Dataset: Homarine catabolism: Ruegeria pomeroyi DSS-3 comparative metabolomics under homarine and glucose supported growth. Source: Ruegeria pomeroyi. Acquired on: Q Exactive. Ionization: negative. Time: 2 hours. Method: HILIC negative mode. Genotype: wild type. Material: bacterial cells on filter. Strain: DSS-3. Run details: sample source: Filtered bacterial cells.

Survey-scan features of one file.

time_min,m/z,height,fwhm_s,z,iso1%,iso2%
13.96,61.0197,9.0e4,7,-,-,-
13.96,92.0493,8.9e4,14,-,-,-
13.97,139.9729,1.1e5,7,-,-,-
13.99,134.0349,2.4e5,5,-,-,-
13.99,97.9787,1.9e5,7,-,-,-
14.00,142.9721,3.3e5,8,-,-,-
14.00,215.0738,1.2e5,13,-,-,-
14.00,142.9806,8.6e4,7,-,-,-
14.02,667.0649,3.1e5,13,-,-,-
14.02,305.0687,2.8e5,11,-,-,-
14.02,238.9445,1.9e5,7,-,-,-
14.04,709.1125,2.4e5,5,-,-,-
14.05,152.9166,2.8e5,18,-,-,-
14.10,95.9509,2.8e5,9,-,-,-
14.10,96.8701,2.3e5,13,-,-,-
14.10,98.0235,2.2e5,102,-,-,-
14.12,213.0729,2.2e5,13,-,-,-
14.12,87.0439,1.8e5,8,-,-,-
14.13,61.1150,3.2e5,18,-,-,-
14.15,254.8942,4.1e5,18,-,-,-
14.15,227.2790,3.8e5,10,-,-,-
14.15,218.9050,2.5e5,10,-,-,-
14.15,412.8314,2.5e5,7,-,-,-
14.16,236.8833,3.8e5,16,-,-,-
14.16,101.0232,2.9e5,12,-,-,-
14.18,68.0129,3.2e5,26,-,-,-
14.18,65.0132,3.0e5,9,-,-,-
14.20,74.0235,2.1e5,9,-,-,-
14.21,227.2757,2.0e5,8,-,-,-
14.26,121.0433,2.7e5,14,-,-,-
14.28,154.9646,2.4e5,7,-,-,-
14.28,61.0178,1.5e5,6,-,-,-
14.28,90.0086,1.2e5,9,-,-,-
14.29,61.0163,2.0e5,9,-,-,-
14.29,470.8844,9.1e4,4,-,-,-
14.31,215.0737,9.8e4,88,-,-,-
14.31,116.0341,7.5e4,7,-,-,-
14.33,176.9325,1.7e5,7,-,-,-
14.33,205.1592,9.7e4,139,-,-,-
14.33,294.9934,9.3e4,5,-,-,-
14.34,409.0015,7.4e4,6,-,-,-
14.34,112.0141,4.4e4,23,-,-,-
14.36,270.9255,4.1e5,5,-,-,-
14.36,90.9701,3.8e5,13,-,-,-
14.36,252.9147,3.2e5,6,-,-,-
14.36,111.0076,2.9e5,5,-,-,-
14.36,78.9578,1.4e5,60,-,-,-
14.36,348.9027,9.6e4,4,-,-,-
14.36,166.9742,8.8e4,5,-,-,-
14.36,271.9250,5.9e4,4,-,-,-
14.36,61.0109,4.4e4,7,-,-,-
14.38,95.9749,8.8e4,3,-,-,-
14.38,77.9683,6.0e4,104,-,-,-
14.38,78.9176,3.9e4,51,-,-,-
14.39,116.9273,3.6e5,7,-,-,-
14.39,237.1242,8.5e4,85,-,-,-
14.39,293.1761,8.4e4,95,-,-,-
14.39,97.0394,7.3e4,30,-,-,-
14.39,133.0131,6.9e4,17,-,-,-
14.41,203.0559,4.0e4,7,-,-,-
14.41,126.0297,3.6e4,33,-,-,-
14.42,61.0165,3.0e5,5,-,-,-
14.42,138.0186,1.1e5,269,-,-,-
14.42,146.0449,8.0e4,13,-,-,-
14.44,96.9762,3.1e5,14,-,-,-
14.44,134.9595,8.2e4,21,-,-,-
14.46,94.9918,4.9e4,20,-,-,-
14.46,123.9009,4.0e4,27,-,-,-
14.47,164.0457,5.1e4,17,-,-,-
14.47,234.9222,3.8e4,16,-,-,-
14.49,225.0889,3.3e4,9,-,-,-
14.49,135.0301,3.3e4,9,-,-,-
14.51,61.0026,6.8e4,22,-,-,-
14.51,105.9347,3.7e4,31,-,-,-
14.54,113.0345,5.8e4,16,-,-,-
14.54,84.0191,4.9e4,19,-,-,-
14.54,164.0820,4.5e4,20,-,-,-
14.54,110.0429,4.4e4,22,-,-,-
14.54,123.0188,4.4e4,20,-,-,-
14.54,135.0666,4.1e4,6,-,-,-
14.54,191.0567,3.4e4,31,-,-,-
14.54,107.0368,3.4e4,8,-,-,-
14.56,210.0779,3.5e4,20,-,-,-
14.58,310.9020,4.2e4,18,-,-,-
14.61,189.0398,8.6e4,12,-,-,-
14.61,235.9533,6.5e4,24,-,-,-
14.61,115.0024,3.6e4,23,-,-,-
14.61,158.9336,3.4e4,25,-,-,-
14.64,173.0084,1.0e5,10,-,-,-
14.64,93.0081,6.7e4,17,-,-,-
14.64,89.0132,4.0e4,19,-,-,-
14.64,120.0192,3.9e4,23,-,-,-
14.64,161.0824,3.9e4,30,-,-,-
14.66,61.0186,8.0e4,8,-,-,-
14.66,99.9245,3.5e4,26,-,-,-
14.68,136.9389,1.2e5,11,-,-,-
14.68,98.9654,4.4e4,41,-,-,-
14.71,173.9567,1.8e5,127,-,-,-
14.73,144.9745,3.3e4,17,-,-,-
14.75,221.1544,3.3e4,10,-,-,-
14.76,504.9307,4.6e4,16,-,-,-
14.76,190.9742,3.3e4,14,-,-,-
14.80,96.9836,8.6e4,104,-,-,-
14.80,100.0028,4.1e4,62,-,-,-
14.80,139.9745,3.8e4,22,-,-,-
14.83,175.0240,2.2e5,12,-,-,-
14.83,162.8925,5.2e4,25,-,-,-
14.83,159.8930,4.2e4,18,-,-,-
14.83,251.9616,3.7e4,14,-,-,-
14.83,61.0098,3.3e4,22,-,-,-
14.85,96.9762,3.0e5,46,-,-,-
14.85,61.0363,5.1e4,10,-,-,-
14.85,115.0057,3.7e4,65,-,-,-
14.85,72.0078,3.6e4,37,-,-,-
14.85,156.8939,3.5e4,28,-,-,-
14.87,272.8833,6.9e4,34,-,-,-
14.87,115.0025,3.5e4,31,-,-,-
14.87,238.9482,3.4e4,27,-,-,-
14.88,310.9021,3.9e4,30,-,-,-
14.90,240.8705,1.5e5,28,-,-,-
14.90,242.8727,6.3e4,27,-,-,-
14.90,103.0388,3.3e4,45,-,-,-
14.95,61.0169,2.2e5,7,-,-,-
14.95,160.8919,4.2e4,27,-,-,-
14.95,227.2766,4.0e4,85,-,-,-
14.97,136.9389,9.7e4,12,-,-,-
14.97,239.8710,6.0e4,26,-,-,-
14.97,123.9009,4.3e4,7,-,-,-
14.98,124.0504,1.2e5,44,-,-,-
14.98,234.8718,1.1e5,23,-,-,-
14.98,80.9156,4.1e4,19,-,-,-
15.00,238.8698,1.2e5,25,-,-,-
15.00,95.0238,1.1e5,52,-,-,-
15.00,157.0112,4.4e4,34,-,-,-
15.00,98.0347,3.5e4,45,-,-,-
15.02,237.8709,1.3e5,24,-,-,-
15.02,61.0357,9.7e4,14,-,-,-
15.02,235.1211,4.6e4,168,-,-,-
15.04,236.8701,6.2e4,25,-,-,-
15.04,216.0885,4.8e4,48,-,-,-
15.04,110.0235,4.3e4,17,-,-,-
15.04,72.9918,4.0e4,10,-,-,-
15.04,120.0192,3.8e4,26,-,-,-
15.07,88.0027,1.8e5,112,-,-,-
15.07,134.9595,9.6e4,151,-,-,-
15.07,136.9389,7.3e4,11,-,-,-
15.07,173.0460,6.7e4,8,-,-,-
15.07,76.0027,3.4e4,9,-,-,-
15.08,61.0262,4.0e4,14,-,-,-
15.10,194.9394,6.0e4,27,-,-,-
15.10,84.9894,3.5e4,57,-,-,-
15.10,239.1400,3.3e4,26,-,-,-
15.10,611.1449,3.3e4,11,-,-,-
15.12,61.0019,1.0e5,8,-,-,-
15.13,61.0167,2.6e5,5,-,-,-
15.13,122.0348,1.7e5,13,-,-,-
15.13,214.0813,8.2e4,29,-,-,-
15.13,187.0617,7.0e4,6,-,-,-
15.13,161.0456,5.9e4,22,-,-,-
15.13,89.0132,5.7e4,9,-,-,-
15.13,116.0242,5.7e4,14,-,-,-
15.13,108.0384,4.6e4,40,-,-,-
15.13,138.0298,4.6e4,14,-,-,-
15.13,119.0603,3.9e4,39,-,-,-
15.13,185.0824,3.8e4,37,-,-,-
15.13,225.0888,3.4e4,9,-,-,-
15.15,93.0081,9.3e4,25,-,-,-
15.15,133.0396,7.2e4,13,-,-,-
15.15,119.0239,7.2e4,9,-,-,-
15.15,96.0554,7.1e4,21,-,-,-
15.15,160.0507,6.7e4,18,-,-,-
15.15,112.0391,4.5e4,26,-,-,-
15.15,134.0461,4.0e4,111,-,-,-
15.16,61.0167,3.4e5,6,-,-,-
15.20,251.4697,3.8e4,17,-,-,-
15.22,98.9655,3.7e4,36,-,-,-
15.25,137.0457,3.8e4,11,-,-,-
15.25,191.0568,3.8e4,23,-,-,-
15.25,92.0322,3.5e4,13,-,-,-
15.28,139.0502,5.4e4,38,-,-,-
15.28,203.0932,4.2e4,7,-,-,-
15.28,94.0034,4.0e4,9,-,-,-
15.31,80.9639,4.1e5,19,-,-,-
15.33,130.0400,2.2e5,39,-,-,-
15.33,114.0185,9.8e4,28,-,-,-
15.33,69.0081,7.7e4,9,-,-,-
15.33,134.0713,6.2e4,43,-,-,-
15.33,210.0781,5.4e4,16,-,-,-
15.33,158.0463,4.7e4,18,-,-,-
15.33,161.0824,4.6e4,17,-,-,-
15.33,164.0820,4.2e4,10,-,-,-
15.33,191.0931,3.8e4,22,-,-,-
15.33,115.0137,3.6e4,12,-,-,-
15.33,228.0886,3.4e4,20,-,-,-
15.35,145.0510,3.9e5,34,1,11,-
15.35,68.0129,3.1e5,5,-,-,-
15.35,82.0286,2.8e5,12,-,-,-
15.35,92.0241,2.8e5,11,-,-,-
15.35,65.0132,2.8e5,5,-,-,-
15.35,136.0505,2.8e5,10,-,-,-
15.35,163.0616,2.3e5,13,-,-,-
15.35,122.0348,2.1e5,15,-,-,-
15.35,134.0349,2.1e5,11,-,-,-
15.35,107.0239,1.6e5,11,-,-,-
15.35,133.0508,1.6e5,28,-,-,-
15.35,110.0348,1.5e5,27,-,-,-
15.35,65.9973,1.4e5,8,-,-,-
15.35,124.0505,1.3e5,22,-,-,-
15.35,97.0394,1.3e5,5,-,-,-
15.35,66.0085,1.2e5,9,-,-,-
15.35,175.0618,1.2e5,10,-,-,-
15.35,138.0662,1.2e5,5,-,-,-
15.35,108.0191,1.1e5,5,-,-,-
15.35,125.0345,1.0e5,10,-,-,-
15.35,146.0350,7.5e4,22,-,-,-
15.35,67.0289,6.5e4,55,-,-,-
15.35,108.0555,5.8e4,31,-,-,-
15.35,165.0772,5.6e4,40,-,-,-
15.35,76.9867,5.1e4,5,-,-,-
15.35,184.0621,4.9e4,12,-,-,-
15.35,140.0455,4.7e4,41,-,-,-
15.35,135.0553,4.7e4,33,-,-,-
15.35,135.0301,4.6e4,26,-,-,-
15.35,183.0668,4.6e4,7,-,-,-
15.35,135.0666,4.2e4,24,-,-,-
15.35,160.0620,3.6e4,23,-,-,-
15.36,61.0166,2.2e5,7,-,-,-
15.36,61.0040,4.9e4,6,-,-,-
15.36,174.0665,4.4e4,36,-,-,-
15.36,225.0890,4.2e4,14,-,-,-
15.36,178.0615,4.1e4,16,-,-,-
15.36,98.0347,3.5e4,20,-,-,-
15.38,155.9460,7.3e4,66,-,-,-
15.38,292.1917,3.4e4,5,-,-,-
15.38,103.0388,3.3e4,20,-,-,-
15.38,105.9347,3.3e4,21,-,-,-
15.38,68.9945,3.3e4,13,-,-,-
15.39,174.9539,1.2e5,105,-,-,-
15.39,61.0192,6.0e4,8,-,-,-
15.41,101.0344,4.9e4,21,-,-,-
15.41,78.9176,3.4e4,6,-,-,-
15.41,310.9020,3.3e4,15,-,-,-
15.43,176.9412,3.9e4,8,-,-,-
15.46,221.1543,3.5e4,8,-,-,-
15.48,61.0255,4.0e4,10,-,-,-
15.49,135.0301,4.1e4,11,-,-,-
15.51,61.0011,1.6e5,6,-,-,-
15.51,111.0188,8.4e4,24,-,-,-
15.51,141.0004,5.4e4,96,-,-,-
15.51,94.0034,3.6e4,9,-,-,-
15.52,104.0241,4.5e4,8,-,-,-
15.52,138.0298,4.3e4,13,-,-,-
15.54,66.0085,1.5e5,8,-,-,-
15.54,191.0932,5.5e4,7,-,-,-
15.54,216.0885,5.2e4,21,-,-,-
15.54,190.0728,5.0e4,13,-,-,-
15.54,161.0823,5.0e4,40,-,-,-
15.54,123.0188,5.0e4,25,-,-,-
15.54,72.0078,4.3e4,109,-,-,-
15.54,120.0192,4.2e4,8,-,-,-
15.54,156.9387,3.3e4,72,-,-,-
15.56,120.0556,2.6e5,52,-,-,-
15.56,131.0353,2.1e5,10,-,-,-
15.56,121.0508,1.9e5,52,-,-,-
15.56,107.0432,1.6e5,10,-,-,-
15.56,202.0729,7.8e4,10,-,-,-
15.56,146.0350,7.1e4,8,-,-,-
15.56,228.0886,4.0e4,12,-,-,-
15.56,203.0933,3.9e4,6,-,-,-
15.56,158.0463,3.9e4,8,-,-,-
15.56,205.0725,3.3e4,8,-,-,-
15.57,172.0620,6.3e4,20,-,-,-
15.57,139.0502,4.2e4,13,-,-,-
15.62,246.9297,4.8e4,42,-,-,-
15.63,122.9664,3.5e4,43,-,-,-
15.65,116.9584,4.6e4,8,-,-,-
15.67,162.9591,3.6e4,25,-,-,-
15.71,123.9009,3.4e4,14,-,-,-
15.73,122.0347,1.5e5,5,-,-,-
15.73,119.0603,3.8e4,24,-,-,-
15.75,93.0082,1.0e5,5,-,-,-
15.75,133.0590,5.2e4,6,-,-,-
15.75,135.0301,4.7e4,25,-,-,-
15.75,160.0620,4.2e4,19,-,-,-
15.75,61.0258,3.8e4,17,-,-,-
15.75,72.9918,3.8e4,6,-,-,-
15.75,101.0344,3.7e4,30,-,-,-
15.75,99.0552,3.6e4,7,-,-,-
15.75,200.0936,3.4e4,22,-,-,-
15.76,61.0166,2.4e5,8,-,-,-
15.76,190.0728,4.9e4,9,-,-,-
15.76,98.9655,4.3e4,12,-,-,-
15.76,183.0668,3.5e4,16,-,-,-
15.78,61.0178,1.6e5,5,-,-,-
15.79,122.0347,1.2e5,4,-,-,-
15.83,192.9105,3.8e4,117,-,-,-
15.84,126.0297,3.5e4,37,-,-,-
15.89,195.9052,9.3e4,61,-,-,-
15.89,103.0388,3.4e4,17,-,-,-
15.90,117.9275,1.2e5,47,-,-,-
15.92,228.0886,4.1e4,9,-,-,-
15.92,146.0237,3.6e4,10,-,-,-
15.92,203.0932,3.3e4,16,-,-,-
15.94,76.9867,4.0e4,17,-,-,-
15.95,61.0165,1.9e5,5,-,-,-
15.95,210.0780,3.7e4,36,-,-,-
15.95,174.0665,3.6e4,13,-,-,-
15.97,108.0384,4.9e4,13,-,-,-
15.97,256.9465,4.3e4,28,-,-,-
15.98,61.0018,8.4e4,9,-,-,-
15.98,61.0067,3.9e4,20,-,-,-
16.02,61.0160,1.3e5,6,-,-,-
16.02,176.9413,3.9e4,19,-,-,-
16.03,61.0174,1.2e5,15,-,-,-
16.03,191.0931,3.8e4,42,-,-,-
16.05,145.0510,4.1e5,8,1,10,-
16.05,98.9478,4.0e5,4,-,-,-
16.05,99.9245,3.0e5,4,-,-,-
16.05,61.0166,3.0e5,10,-,-,-
16.05,122.0348,2.4e5,12,-,-,-
16.05,61.0006,2.3e5,22,-,-,-
16.05,82.0398,2.3e5,11,-,-,-
16.05,134.0349,2.2e5,22,-,-,-
16.05,100.9843,2.0e5,42,-,-,-
16.05,166.0535,2.0e5,17,-,-,-
16.05,248.9730,1.9e5,4,-,-,-
16.05,232.9243,1.8e5,103,-,-,-
16.05,171.0668,1.7e5,13,-,-,-
16.05,75.9933,1.6e5,121,-,-,-
16.05,157.0510,1.6e5,28,-,-,-
16.05,100.9448,1.6e5,4,-,-,-
16.05,65.9972,1.5e5,10,-,-,-
16.05,124.0505,1.5e5,20,-,-,-
16.05,95.0238,1.5e5,11,-,-,-
16.05,149.0458,1.2e5,4,-,-,-
16.05,108.0191,1.2e5,11,-,-,-
16.05,146.0449,1.0e5,7,-,-,-
16.05,189.0775,9.2e4,17,-,-,-
16.05,80.0105,8.9e4,4,-,-,-
16.05,96.0078,8.6e4,10,-,-,-
16.05,72.9918,8.0e4,7,-,-,-
16.05,166.0613,7.6e4,10,-,-,-
16.05,80.9156,7.6e4,6,-,-,-
16.05,94.0034,7.1e4,7,-,-,-
16.05,152.0456,7.1e4,12,-,-,-
16.05,156.9956,7.0e4,6,-,-,-
16.05,123.9009,6.8e4,7,-,-,-
16.05,176.9320,6.5e4,8,-,-,-
16.05,115.0025,6.3e4,8,-,-,-
16.05,78.9176,6.2e4,9,-,-,-
16.05,310.9020,6.1e4,8,-,-,-
16.05,138.0298,6.1e4,5,-,-,-
16.05,173.0823,5.9e4,9,-,-,-
16.05,165.0773,5.3e4,33,-,-,-
16.05,120.0191,5.1e4,24,-,-,-
16.05,164.0820,4.9e4,20,-,-,-
16.05,139.0502,4.8e4,25,-,-,-
16.05,61.0259,4.8e4,16,-,-,-
16.05,84.0190,4.5e4,10,-,-,-
16.05,191.0568,4.5e4,8,-,-,-
16.05,129.0546,4.3e4,57,-,-,-
16.05,82.0478,4.2e4,20,-,-,-
16.05,162.0776,4.2e4,39,-,-,-
16.05,115.0138,4.1e4,8,-,-,-
16.05,185.0822,4.0e4,12,-,-,-
16.05,178.0614,3.9e4,20,-,-,-
16.05,156.0557,3.4e4,19,-,-,-
16.06,130.0400,1.6e5,27,-,-,-
16.06,107.0238,1.2e5,12,-,-,-
16.06,144.0557,8.5e4,6,-,-,-
16.06,89.0132,4.5e4,32,-,-,-
16.10,128.0089,3.5e4,10,-,-,-
16.13,95.9789,3.5e5,178,-,-,-
16.14,214.0810,7.0e4,23,-,-,-
16.22,100.0028,3.3e4,12,-,-,-
16.24,80.9639,3.1e5,9,-,-,-
16.24,209.0086,2.5e5,10,-,-,-
16.24,165.0185,1.1e5,10,-,-,-
16.27,120.0192,3.3e4,9,-,-,-
16.29,115.0057,3.4e4,10,-,-,-
16.30,61.0197,8.1e4,11,-,-,-
16.30,114.9329,5.6e4,32,-,-,-
16.30,82.0479,3.6e4,31,-,-,-
16.30,61.0262,3.5e4,29,-,-,-
16.35,133.9840,6.1e4,139,-,-,-
16.35,188.9537,4.5e4,43,-,-,-
16.40,80.9639,4.2e5,8,-,-,-
16.41,61.0039,5.6e4,33,-,-,-
16.43,161.0453,8.8e4,5,-,-,-
16.44,66.0085,1.5e5,5,-,-,-
16.46,96.9762,2.2e5,36,-,-,-
16.46,210.0780,3.6e4,72,-,-,-
16.48,89.0132,3.4e4,11,-,-,-
16.48,272.9243,3.3e4,15,-,-,-
16.49,136.9485,4.6e4,23,-,-,-
16.51,122.0348,1.4e5,21,-,-,-
16.51,184.0621,4.2e4,60,-,-,-
16.51,227.2741,3.7e4,61,-,-,-
16.54,61.0163,1.7e5,9,-,-,-
16.54,214.0804,7.5e4,18,-,-,-
